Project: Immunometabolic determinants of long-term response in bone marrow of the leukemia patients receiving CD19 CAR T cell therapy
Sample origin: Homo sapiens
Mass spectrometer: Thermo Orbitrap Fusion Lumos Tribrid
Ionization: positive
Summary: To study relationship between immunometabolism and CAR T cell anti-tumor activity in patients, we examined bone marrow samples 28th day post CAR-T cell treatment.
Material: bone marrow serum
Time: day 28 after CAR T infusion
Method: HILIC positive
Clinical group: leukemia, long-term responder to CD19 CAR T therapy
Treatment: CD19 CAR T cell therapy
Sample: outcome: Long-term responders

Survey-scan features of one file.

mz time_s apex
74.0964 390 1.3e6
266.1387 390 3.0e5
522.1842 390 1.9e5
244.1908 390 1.7e5
119.0685 391 1.7e6
602.1410 391 1.5e6
601.1377 391 1.3e6
269.0703 391 1.1e6
131.0491 391 9.6e5
150.0631 391 8.0e5
132.0525 391 7.5e5
91.0542 391 7.5e5
107.0491 391 7.3e5
453.0853 391 7.3e5
149.0597 391 7.2e5
183.0336 391 6.9e5
182.0257 391 6.8e5
108.0525 391 6.0e5
92.0576 391 5.0e5
178.2878 391 4.3e5
132.0808 391 4.2e5
791.1526 391 3.9e5
294.1338 391 3.8e5
310.0972 391 3.7e5
145.0841 391 3.1e5
168.0863 391 3.0e5
276.1805 391 2.9e5
100.0089 391 2.8e5
142.0070 391 2.7e5
199.0284 391 2.6e5
328.1079 391 2.5e5
270.0656 391 2.4e5
186.9932 391 1.9e5
521.1796 391 1.7e5
282.0272 391 1.6e5
307.1441 391 1.5e5
285.0652 392 1.5e6
159.0917 392 1.5e6
227.0234 392 1.3e6
209.0491 392 1.3e6
144.0808 392 5.9e5
250.0392 392 4.0e5
127.0198 392 3.9e5
218.0924 392 3.4e5
228.1959 392 2.4e5
640.1486 392 2.1e5
226.0393 392 1.9e5
109.0140 392 1.9e5
102.0464 392 1.8e5
130.0651 392 1.7e5
219.0764 392 1.7e5
308.1477 392 1.6e5
288.2535 392 1.6e5
112.0757 392 1.6e5
130.0860 392 6.0e5
228.0198 393 5.5e5
152.0706 393 4.0e5
170.0599 393 2.2e5
339.0756 393 2.2e5
167.0738 394 4.6e5
230.1864 394 4.2e5
661.2596 394 3.6e5
480.0227 394 2.5e5
145.0760 394 2.4e5
285.0945 394 2.1e5
226.1802 394 2.0e5
445.1773 394 1.9e5
229.0038 394 1.9e5
408.1798 394 1.7e5
694.4148 394 1.6e5
623.2523 394 1.4e6
622.2489 394 1.1e6
163.0536 394 7.1e5
139.0502 394 4.1e5
132.1092 394 2.7e5
248.0427 394 2.3e5
495.1259 395 1.3e6
378.0841 395 1.0e6
146.0600 395 9.2e5
301.0613 395 4.9e5
665.2545 395 3.7e5
166.1568 395 3.5e5
501.2077 395 3.2e5
303.1204 395 2.9e5
337.1427 395 2.2e5
586.2484 395 2.1e5
174.0549 395 1.8e5
263.1278 396 1.7e6
281.1383 396 1.3e6
94.0651 396 8.8e5
136.0756 396 8.0e5
202.1186 396 6.4e5
525.3291 396 4.0e5
235.1329 396 3.5e5
120.0444 396 2.9e5
394.0577 396 2.6e5
83.0855 396 2.1e5
402.2122 396 2.1e5
585.2700 396 1.9e5
299.1391 396 1.9e5
80.0494 396 1.6e5
80.1310 396 6.3e5
280.1543 396 2.9e5
121.1574 396 2.3e5
178.2904 396 2.2e5
168.1600 396 1.9e5
567.1531 397 1.5e6
209.0128 397 1.3e6
126.0120 397 1.2e6
285.0652 397 7.5e5
227.0234 397 6.6e5
269.0704 397 6.1e5
118.0796 397 5.9e5
453.0854 397 4.0e5
230.1393 397 1.7e5
209.0492 397 7.1e5
183.0335 397 4.5e5
127.0198 397 3.0e5
166.0308 397 2.9e5
178.0863 397 2.7e5
118.0808 398 8.0e5
177.0692 398 3.1e5
182.0257 398 3.0e5
85.0284 398 2.7e5
302.1964 398 1.7e5
74.0964 399 1.4e6
152.0567 399 3.1e5
352.3058 399 2.7e5
112.0618 399 2.6e5
335.2792 399 2.5e5
220.1809 399 1.7e5
589.1358 399 1.7e5
162.1237 400 2.3e5
184.0903 400 1.1e6
480.0228 400 8.0e5
89.0345 400 6.7e5
199.1013 400 1.7e5
495.9966 400 1.5e5
235.1654 401 1.7e6
126.1025 401 8.1e5
156.0421 401 6.7e5
257.1473 401 4.0e5
287.0457 401 3.1e5
109.0760 401 2.9e5
460.2181 401 2.7e5
177.1347 401 2.2e5
263.1393 401 1.7e5
502.0050 401 1.6e5
284.0990 401 3.2e5
247.1767 401 1.7e5
80.9478 402 1.7e5
489.0466 402 2.9e5
668.3988 402 2.3e5
131.1179 403 1.8e6
114.0914 403 5.1e5
467.0648 403 4.6e5
265.1118 403 3.3e5
646.4157 403 3.3e5
327.0394 403 3.3e5
381.3151 403 3.0e5
484.0913 403 2.8e5
399.3257 403 2.6e5
120.0807 404 1.0e6
666.3839 404 7.3e5
260.1494 404 2.3e5
245.0371 404 2.0e5
217.1047 404 4.7e5
381.1056 404 4.1e5
240.1020 404 3.1e5
306.0811 404 2.5e5
308.0895 404 2.0e5
238.1438 404 1.8e5
83.0603 405 9.0e5
118.1225 405 7.6e5
104.1070 405 5.2e5
487.3376 405 5.0e5
104.9923 405 2.5e5
102.0913 405 2.1e5
158.0672 405 2.0e5
108.0477 405 1.9e5
220.1333 405 1.6e5
223.1078 405 1.3e6
148.0968 405 1.1e6
88.0757 405 5.4e5
318.0520 405 2.8e5
80.0495 405 1.9e5
102.0549 405 1.7e5
136.0618 405 1.7e5
194.1176 405 1.7e5
84.0808 406 9.1e5
203.0526 406 4.6e5
145.0760 406 4.0e5
231.0840 406 3.8e5
200.0231 406 2.8e5
176.0658 406 2.4e5
275.1102 406 2.0e5
537.8786 406 1.9e5
229.0037 406 1.8e5
313.2353 406 1.6e5
664.3688 407 1.4e6
